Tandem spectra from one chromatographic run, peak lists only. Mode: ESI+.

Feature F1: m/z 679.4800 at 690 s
mass/charge, Relative intensity
81.0324, 0.08
99.0815, 0.09
108.0877, 0.11
115.0759, 0.09
117.0924, 0.29
157.1093, 0.08
157.1227, 0.10
175.1336, 0.19
186.1250, 0.12
233.1760, 0.11
313.1976, 0.10
331.2124, 0.08
337.1059, 0.46
338.1081, 0.14
351.2279, 0.13
365.1369, 1.00
366.1423, 0.33
380.2486, 0.22
380.7507, 0.11
389.2512, 0.20
409.2691, 0.25
409.7711, 0.13
438.2883, 0.23
438.7917, 0.11
447.2942, 0.27
467.3109, 0.24
467.8145, 0.15
496.3349, 0.17
496.8310, 0.09
505.3353, 0.19
506.3387, 0.08
525.3518, 0.09
525.8598, 0.09
554.3747, 0.09
563.3798, 0.17
621.4210, 0.18

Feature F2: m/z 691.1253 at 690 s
mass/charge, Relative intensity
117.0912, 0.05
155.0781, 0.04
174.0718, 0.08
175.0705, 0.05
186.1233, 0.03
203.0930, 0.07
204.0915, 0.04
209.0335, 0.05
211.0252, 0.04
232.1161, 0.10
233.1125, 0.04
247.0462, 0.04
249.0603, 0.05
261.1347, 0.09
290.1594, 0.03
307.1055, 0.07
309.1016, 0.04
365.1474, 0.07
389.2521, 0.07
423.1920, 0.08
447.2943, 0.05
481.2346, 0.07
505.3356, 0.06
539.2741, 0.05
563.3793, 0.07
564.3871, 0.03
597.3193, 0.04
621.4215, 0.08
655.3599, 0.09
679.4675, 0.11
680.4641, 0.04
687.1459, 0.12
687.4764, 1.00
687.8104, 0.88
688.1434, 0.45
688.4797, 0.12

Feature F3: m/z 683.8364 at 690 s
mass/charge, Relative intensity
99.0828, 0.26
117.0911, 0.73
157.1046, 0.35
157.1237, 0.35
175.1332, 0.58
186.1261, 0.41
313.2010, 0.39
342.2206, 0.26
351.2277, 0.38
351.7287, 0.30
365.1365, 0.26
366.1403, 0.33
371.2430, 0.23
380.2466, 0.49
380.7479, 0.38
389.2535, 0.85
409.2683, 0.81
409.7690, 0.42
429.2847, 0.26
438.2919, 0.69
438.7926, 0.51
447.2961, 1.00
448.2946, 0.28
467.3106, 0.76
467.8124, 0.46
496.3342, 0.63
496.8310, 0.47
505.3346, 0.91
506.3419, 0.29
525.3507, 0.46
554.3687, 0.32
563.3784, 0.56
621.4195, 0.82
622.4254, 0.28
679.4628, 0.85
680.4695, 0.50

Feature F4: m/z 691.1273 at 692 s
mass/charge, Relative intensity
99.0818, 0.04
117.0919, 0.03
174.0723, 0.08
175.0692, 0.04
175.1340, 0.03
203.0945, 0.08
204.0925, 0.04
232.1151, 0.07
233.1112, 0.05
247.0489, 0.06
249.0608, 0.07
251.0591, 0.05
261.1343, 0.06
290.1572, 0.04
305.0902, 0.04
307.0996, 0.04
309.1015, 0.04
365.1474, 0.07
367.1416, 0.03
425.1846, 0.03
447.3003, 0.04
481.2325, 0.05
505.3332, 0.05
539.2744, 0.04
563.3763, 0.07
597.3159, 0.06
621.4227, 0.09
655.3578, 0.05
679.4615, 0.09
687.1469, 0.13
687.4035, 0.04
687.4763, 1.00
687.8099, 0.79
688.1423, 0.44
688.4764, 0.16

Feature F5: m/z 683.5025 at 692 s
mass/charge, Relative intensity
99.0814, 0.28
115.0760, 0.24
117.0920, 0.64
157.1053, 0.32
157.1212, 0.32
175.1336, 0.62
186.1245, 0.48
215.1450, 0.23
233.1743, 0.31
313.1988, 0.35
331.2101, 0.41
351.2260, 0.36
371.2432, 0.31
380.2472, 0.58
380.7504, 0.35
389.2524, 0.64
390.2529, 0.28
409.2701, 0.78
409.7707, 0.35
438.2889, 0.78
438.7902, 0.31
447.2946, 1.00
448.3002, 0.39
467.3116, 0.80
467.8140, 0.40
496.3329, 0.66
496.8390, 0.30
505.3388, 0.75
525.3536, 0.67
525.8543, 0.31
554.3735, 0.28
563.3785, 0.60
621.4203, 0.67
622.4259, 0.25
679.4648, 0.79
680.4688, 0.31

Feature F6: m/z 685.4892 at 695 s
mass/charge, Relative intensity
99.0811, 0.24
117.0920, 0.68
157.1046, 0.28
157.1215, 0.30
175.1332, 0.62
186.1251, 0.43
232.1167, 0.22
233.1758, 0.34
313.2016, 0.38
331.2097, 0.26
351.2258, 0.38
371.2423, 0.40
380.2445, 0.55
389.2513, 0.67
409.2669, 0.64
409.7709, 0.27
438.2911, 0.74
438.7928, 0.43
447.2940, 1.00
448.2963, 0.27
467.3113, 0.60
467.8111, 0.41
495.3240, 0.21
496.3325, 0.73
496.8315, 0.33
505.3359, 0.87
506.3389, 0.24
525.3568, 0.43
525.8590, 0.29
554.3756, 0.30
563.3775, 0.92
564.3847, 0.27
621.4207, 0.73
622.4226, 0.25
679.4643, 0.83
680.4667, 0.38

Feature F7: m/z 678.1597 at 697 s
mass/charge, Relative intensity
87.0444, 0.06
99.0808, 0.06
108.0855, 0.11
117.0916, 0.22
157.1233, 0.07
175.1329, 0.17
186.1251, 0.16
233.1723, 0.08
313.1996, 0.13
337.1030, 0.53
338.1063, 0.09
342.2179, 0.07
351.2265, 0.11
365.1360, 1.00
366.1405, 0.22
371.2414, 0.10
380.2497, 0.18
380.7528, 0.08
389.2525, 0.26
390.2569, 0.06
409.2679, 0.28
409.7740, 0.16
438.2899, 0.25
438.7905, 0.14
447.2959, 0.19
467.3113, 0.23
467.8121, 0.09
496.3282, 0.11
496.8363, 0.07
505.3329, 0.20
506.3420, 0.07
525.3553, 0.15
554.8728, 0.06
563.3798, 0.12
612.4207, 0.07
621.4151, 0.10

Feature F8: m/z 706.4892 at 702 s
mass/charge, Relative intensity
99.0808, 0.04
115.0761, 0.04
117.0918, 0.06
175.1365, 0.04
186.1238, 0.05
233.1747, 0.04
249.0623, 0.03
261.1331, 0.05
290.1588, 0.04
331.2169, 0.04
365.1357, 0.71
366.1401, 0.17
367.1431, 0.03
380.7445, 0.04
389.2474, 0.05
409.2682, 0.09
409.7739, 0.08
437.2758, 0.03
438.2901, 0.08
438.7966, 0.03
447.2930, 0.10
467.3112, 0.09
467.8069, 0.04
468.3094, 0.04
496.3315, 0.04
496.8344, 0.03
505.3347, 0.09
525.8592, 0.06
554.3768, 0.04
563.3829, 0.07
583.4012, 0.05
583.9019, 0.04
621.4225, 0.04
679.4610, 0.05
680.4601, 0.06
706.4879, 1.00

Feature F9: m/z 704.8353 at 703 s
mass/charge, Relative intensity
117.0927, 0.16
157.1231, 0.07
175.1339, 0.18
186.1248, 0.15
215.1444, 0.08
233.1755, 0.08
302.2048, 0.06
313.1987, 0.10
342.2199, 0.07
351.2247, 0.09
365.1366, 1.00
366.1399, 0.21
380.2460, 0.19
380.7510, 0.07
389.2522, 0.18
408.2613, 0.07
409.2682, 0.17
409.7684, 0.08
438.2866, 0.21
438.7845, 0.07
445.2782, 0.07
447.2942, 0.15
448.2978, 0.06
467.3105, 0.19
467.8098, 0.11
496.3327, 0.26
496.8334, 0.11
503.3193, 0.09
505.3353, 0.17
525.3505, 0.07
525.8529, 0.10
554.3726, 0.13
563.3803, 0.11
621.4183, 0.18
679.4585, 0.19
680.4724, 0.06

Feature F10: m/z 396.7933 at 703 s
mass/charge, Relative intensity
95.0880, 0.41
105.0716, 0.27
109.0990, 0.30
115.9615, 0.31
121.1008, 0.27
123.1180, 0.30
145.1024, 0.45
147.1183, 1.00
149.1350, 0.27
161.1349, 0.79
215.1823, 0.27

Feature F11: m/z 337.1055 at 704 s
mass/charge, Relative intensity
133.9774, 0.05
335.1778, 0.07
337.1068, 1.00

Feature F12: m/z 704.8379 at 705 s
mass/charge, Relative intensity
99.0824, 0.09
115.0747, 0.12
117.0910, 0.15
157.1035, 0.10
157.1230, 0.09
175.1324, 0.15
186.1254, 0.15
233.1745, 0.11
313.2002, 0.11
331.2130, 0.12
351.2272, 0.19
365.1371, 1.00
366.1416, 0.15
371.2437, 0.14
380.2475, 0.26
389.2541, 0.29
409.2675, 0.44
438.2904, 0.31
438.7946, 0.10
447.2943, 0.33
467.3111, 0.30
467.8134, 0.13
468.3136, 0.10
496.3293, 0.18
496.8331, 0.18
505.3353, 0.34
525.3530, 0.19
525.8607, 0.10
554.3705, 0.10
563.3777, 0.19
583.4013, 0.11
583.8934, 0.10
621.4197, 0.32
622.4283, 0.12
679.4641, 0.36
680.4624, 0.17

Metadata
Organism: Homo sapiens
Instrument: maXis
Study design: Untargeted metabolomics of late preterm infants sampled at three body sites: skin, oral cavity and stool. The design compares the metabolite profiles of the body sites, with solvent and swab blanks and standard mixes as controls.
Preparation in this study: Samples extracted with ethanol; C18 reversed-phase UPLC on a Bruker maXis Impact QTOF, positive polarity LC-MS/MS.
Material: feces
Method: C18 RP-UPLC maXis Impact positive mode
Clinical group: healthy late preterm infant
